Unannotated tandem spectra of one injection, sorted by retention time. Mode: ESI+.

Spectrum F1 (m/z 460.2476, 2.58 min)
<pre>
98.0624,36
112.0515,31
126.0543,89
129.1016,24
153.1162,18
155.0794,36
167.1195,47
171.1125,100
171.1453,18
192.0754,31
195.1134,29
199.1076,19
244.1288,27
245.1130,51
283.1631,31
304.1780,18
312.6704,34
313.6799,18
361.1964,45
380.2252,51
381.2303,46
409.7131,19
</pre>

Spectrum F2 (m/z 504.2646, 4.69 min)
<pre>
123.0836,13
160.1186,14
167.0788,11
225.1563,8
235.1250,14
292.1384,7
305.2296,9
366.2613,8
406.1595,7
414.2758,8
445.2255,9
450.0324,14
460.2736,9
471.1347,10
476.3481,7
486.2383,9
486.2865,7
487.2382,6
488.2982,17
489.2938,6
493.7668,13
504.2646,100
</pre>

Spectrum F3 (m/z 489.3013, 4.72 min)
<pre>
98.0585,7
135.0860,8
158.0752,7
167.8872,8
223.1535,12
227.1624,8
228.1519,9
293.1789,8
331.0169,7
335.1853,9
389.1751,7
396.2735,11
404.7826,7
413.2668,20
414.2809,7
415.2837,8
418.1932,7
452.2673,8
470.2782,15
471.3116,8
487.3391,12
489.3029,100
</pre>

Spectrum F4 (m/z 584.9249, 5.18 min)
<pre>
145.0255,9
168.9950,100
169.9963,21
170.9906,15
187.0082,9
295.2891,9
296.2755,9
296.8966,9
303.8936,10
311.2667,14
320.8502,12
323.9267,12
354.9617,35
355.9637,14
356.9622,26
357.9702,12
362.7882,11
418.9653,10
425.1602,10
442.3020,9
453.2591,10
540.9093,18
</pre>

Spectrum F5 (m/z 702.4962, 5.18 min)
<pre>
119.1568,9
158.0974,7
249.1692,6
279.9087,6
286.2730,6
288.2887,100
288.3350,7
288.8618,6
289.2877,13
291.2926,8
305.2882,7
338.1829,7
355.0720,8
357.9921,7
363.6861,7
376.7737,7
390.3283,8
437.2041,16
467.2503,8
503.1209,7
606.9309,6
683.8297,7
</pre>

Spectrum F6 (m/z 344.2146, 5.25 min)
<pre>
95.0912,11
98.9758,8
109.1000,10
114.0273,9
125.0983,10
157.1017,8
163.1051,8
166.0196,9
168.0053,8
171.0489,8
181.0409,9
222.1209,10
229.9383,8
231.0670,8
237.1345,8
238.0290,9
242.9115,8
246.1161,8
302.1703,15
328.1785,10
330.1840,8
344.2121,100
</pre>

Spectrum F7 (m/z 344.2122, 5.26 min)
<pre>
125.0450,10
126.0562,9
128.0615,11
134.0987,10
135.1181,10
161.0452,9
161.0931,10
187.0760,13
189.0414,8
195.1074,13
210.9772,12
214.8813,8
229.0380,13
236.1070,10
237.1313,8
286.3031,10
293.1919,10
316.1036,10
320.2343,10
328.1754,15
329.1844,18
344.2116,100
</pre>

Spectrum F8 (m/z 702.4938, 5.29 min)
<pre>
189.2383,12
270.2821,7
287.2728,6
288.2866,100
289.2932,32
293.1989,7
305.9276,7
309.2254,12
320.8466,9
331.0019,7
337.0981,10
359.2116,7
366.9153,8
371.1615,8
374.2007,6
381.9189,7
408.2848,7
436.0328,10
494.8709,7
588.9562,6
625.2646,10
655.9670,7
</pre>

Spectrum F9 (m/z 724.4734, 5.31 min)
<pre>
245.1507,7
263.0665,12
279.2308,7
307.1877,11
307.2888,7
311.2710,8
333.0087,7
335.2141,8
437.1942,100
437.2646,9
438.1992,60
445.0490,6
446.8413,9
453.1674,7
461.1308,8
471.1775,9
474.1247,9
491.7102,10
492.1291,8
516.9565,8
635.6112,8
722.9165,7
</pre>

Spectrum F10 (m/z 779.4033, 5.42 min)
<pre>
91.9582,8
119.0919,9
135.8449,7
147.1158,8
168.0392,8
169.2162,9
184.0685,10
203.1406,7
215.1412,7
246.2321,7
279.1979,9
279.2311,9
282.2520,10
298.2859,8
303.2291,100
304.2358,21
305.2333,10
316.3236,7
399.2032,11
436.3782,8
436.7561,8
453.1795,7
</pre>

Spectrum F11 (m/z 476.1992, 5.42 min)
<pre>
86.1127,9
116.0016,10
119.0898,10
154.9294,9
172.9519,12
173.1432,9
195.0662,10
213.9853,11
231.9794,10
253.8794,12
319.1966,32
321.2210,11
337.2043,100
338.2029,22
346.1660,11
348.2439,9
355.2161,45
356.2155,9
357.2484,15
358.3012,11
375.1364,10
407.3984,10
</pre>

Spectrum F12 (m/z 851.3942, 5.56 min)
<pre>
100.8634,6
148.0742,6
155.0728,6
184.0732,12
196.0638,6
204.0859,10
244.2891,6
265.2826,6
338.8557,6
374.1968,5
409.4423,5
429.3716,7
434.2456,5
437.1926,100
438.1953,31
438.2594,12
439.1959,8
453.1447,5
578.0189,5
619.1064,7
622.9901,6
795.2289,6
</pre>

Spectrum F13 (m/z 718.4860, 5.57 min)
<pre>
164.9225,6
175.0993,7
184.0702,9
184.9288,6
187.0949,7
217.0661,5
294.7253,6
304.2832,100
305.2911,50
305.3396,6
306.2888,13
316.3192,6
393.0185,6
437.1870,13
439.2007,10
445.1653,6
543.1902,6
561.1538,6
572.1788,6
577.5136,7
579.5388,6
620.4813,7
</pre>

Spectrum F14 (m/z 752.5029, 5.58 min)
<pre>
114.1291,16
129.0492,25
130.0508,13
151.0470,19
184.0689,18
184.1026,13
215.0443,12
251.9313,16
259.1569,12
302.1631,12
337.1085,18
401.1264,14
402.9558,12
411.9998,12
437.0663,12
437.1917,100
438.1870,67
439.1993,12
443.2047,16
454.9739,14
479.9368,12
564.2281,12
</pre>

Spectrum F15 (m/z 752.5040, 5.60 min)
<pre>
119.0895,8
129.0520,7
151.0741,7
164.0025,8
184.0720,8
186.0796,7
191.1270,10
288.8347,8
292.9776,7
313.3426,8
335.3411,7
339.1594,7
393.7010,9
437.1919,100
437.8817,7
438.1998,44
439.1878,10
453.1595,7
471.1683,18
551.1744,8
595.1862,7
713.1259,7
</pre>

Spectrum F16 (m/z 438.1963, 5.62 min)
<pre>
105.0707,5
135.0951,5
157.0620,5
174.0544,6
204.0340,5
245.1163,5
259.1063,7
261.9071,5
303.1167,27
304.1235,9
314.2055,7
333.2444,6
344.1270,6
352.0074,5
360.9809,6
377.1719,6
381.8142,6
395.1777,7
407.1812,5
417.2421,6
436.3212,6
438.1955,100
</pre>

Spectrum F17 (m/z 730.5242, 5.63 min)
<pre>
108.0872,5
120.0917,5
176.0637,5
184.0762,16
226.9313,5
261.1356,4
268.0516,5
291.2011,6
298.2787,4
299.7395,6
313.1529,4
313.3217,6
315.2669,5
316.3207,100
317.3219,23
318.2988,8
335.2054,5
337.2095,5
437.2005,7
438.1860,8
470.9918,5
492.2171,4
</pre>

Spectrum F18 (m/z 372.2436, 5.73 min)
<pre>
109.0939,6
117.0528,6
123.0813,5
142.0156,5
184.0733,5
198.2324,6
217.0841,5
224.9742,5
229.1916,5
237.1193,5
243.0853,5
243.9321,5
255.1221,5
261.1388,5
268.2639,15
269.2603,8
309.9110,6
320.8431,6
337.2043,5
356.2131,12
360.1825,5
372.2428,100
</pre>

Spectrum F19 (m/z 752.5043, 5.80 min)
<pre>
121.1045,7
217.1104,7
275.0645,7
311.1265,8
316.3195,8
325.0116,8
337.1456,7
337.2222,17
373.6780,8
388.1127,10
436.5187,10
437.1945,100
437.2898,8
437.3033,14
438.1956,30
439.2448,8
440.7692,9
440.9612,7
476.1349,8
502.8892,8
521.1044,8
522.0804,8
</pre>

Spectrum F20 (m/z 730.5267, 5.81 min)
<pre>
177.1150,16
184.0730,100
185.0767,13
272.2924,12
277.1056,13
283.9505,13
313.2774,17
313.3533,13
316.2771,17
316.3217,86
317.3204,37
317.3669,12
318.3023,39
319.2961,13
358.2028,13
437.1964,21
437.2710,14
438.1935,19
457.9645,16
473.2549,16
474.2024,14
591.5067,14
</pre>

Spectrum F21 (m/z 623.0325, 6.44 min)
<pre>
97.0650,23
129.9876,21
205.0830,22
225.1114,19
243.2155,21
247.9377,20
248.9905,20
265.0085,19
270.9591,19
282.7928,21
311.2247,22
347.2574,21
349.2219,19
364.2816,26
416.0047,25
430.8229,22
443.2549,20
455.7299,25
539.9998,69
555.3173,20
566.4789,21
623.0306,100
</pre>

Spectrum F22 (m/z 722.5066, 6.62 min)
<pre>
133.0842,54
147.0811,18
165.0948,13
166.1051,12
175.0983,18
177.1094,17
184.0727,100
185.0741,26
186.0772,12
209.1194,13
239.2424,12
247.1404,12
257.8601,13
291.2321,23
292.2334,16
415.2513,13
443.8172,13
515.1776,13
577.5208,20
578.5201,15
648.0500,12
661.4573,12
</pre>

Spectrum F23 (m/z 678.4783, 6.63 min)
<pre>
131.0777,14
133.0842,48
134.0885,13
165.0940,16
175.0966,29
177.1138,21
184.0733,100
185.0775,20
197.1901,16
210.1180,14
247.2104,36
257.8346,16
273.2053,13
291.2331,38
335.2518,14
339.2259,16
419.1774,17
495.5085,18
506.8021,14
520.2839,18
535.2986,15
609.6722,15
</pre>

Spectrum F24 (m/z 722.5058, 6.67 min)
<pre>
121.0624,16
127.1505,29
131.0723,19
133.0858,94
165.0889,15
167.1088,18
175.0964,24
177.1119,81
178.1155,15
184.0742,100
221.1384,21
247.2017,37
265.1681,16
273.2197,17
291.2338,47
292.2334,22
333.2444,20
577.5154,17
578.5326,14
705.4572,17
706.4783,15
722.5116,23
</pre>

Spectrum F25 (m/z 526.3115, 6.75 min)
<pre>
103.0754,15
121.0622,14
124.9363,15
124.9985,15
133.0893,15
141.1406,15
143.1193,16
149.0993,16
173.0227,39
183.0823,14
184.0730,60
185.0745,25
230.1437,18
235.2468,19
245.0822,18
340.0537,18
341.3048,100
342.3016,17
354.3014,15
428.8244,17
465.2342,36
483.2314,18
</pre>

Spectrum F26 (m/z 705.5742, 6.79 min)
<pre>
117.0809,9
126.0609,9
133.0869,9
141.0108,9
155.1498,9
177.1099,14
184.0731,100
185.0790,9
232.8901,9
239.2332,9
262.9088,8
308.1118,8
313.3129,8
361.1550,9
363.2508,17
364.2835,38
364.3398,9
365.2900,18
367.2167,8
407.2177,9
454.3480,8
526.2852,11
</pre>

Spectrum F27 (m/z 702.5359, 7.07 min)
<pre>
125.1385,12
133.0859,38
134.0927,21
177.1129,10
178.1137,16
184.0738,100
185.0765,21
219.1155,9
219.2097,10
221.1357,17
303.1596,11
309.1836,17
339.2829,10
397.2351,11
405.1695,16
423.7925,10
442.3440,10
455.3522,10
503.3084,12
552.3561,10
562.1017,10
600.3284,10
</pre>

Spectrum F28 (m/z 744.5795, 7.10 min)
<pre>
98.9799,6
120.9724,9
133.0891,7
172.1090,8
177.1078,11
184.0741,100
185.0795,9
201.1117,6
204.0855,7
315.2866,6
328.3749,7
413.2367,6
415.0327,7
419.2924,7
427.0360,6
432.3555,6
568.2741,7
603.5323,18
604.5479,13
605.5588,12
606.5616,8
641.4635,7
</pre>

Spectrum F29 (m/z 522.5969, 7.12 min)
<pre>
98.9819,14
114.1019,17
118.0876,39
135.0028,13
137.1360,13
140.1450,19
184.0750,30
205.0633,15
233.1524,14
266.0703,14
270.3141,27
278.1692,14
301.1455,13
324.9081,15
355.2111,21
365.1019,13
389.3124,15
391.3772,13
394.3369,14
498.2025,13
506.3525,13
522.5965,100
</pre>

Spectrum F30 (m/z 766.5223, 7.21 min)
<pre>
124.9983,13
126.0562,11
144.0624,12
168.0595,11
184.0724,100
185.0744,24
301.2726,10
313.2872,13
366.1325,10
372.3495,13
411.2341,11
427.2119,10
463.3227,10
477.9320,10
491.3616,10
507.4001,16
572.4886,10
575.5126,10
589.4754,11
607.5018,11
608.4988,17
627.5334,17
</pre>

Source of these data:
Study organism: Pseudomonas aeruginosa group
Instrument: maXis
Study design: Sputum samples from people with cystic fibrosis, healthy controls and a control group were grown in artificial media mimicking the CF lung at different pH values. The design tests how medium pH affects the metabolome of the resulting cultures. Raw sputum samples are also included.
Health: cystic fibrosis
Setting: pH 5.5
Material: sputum culture in artificial CF medium
Data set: WinCF pH Experiments
MassIVE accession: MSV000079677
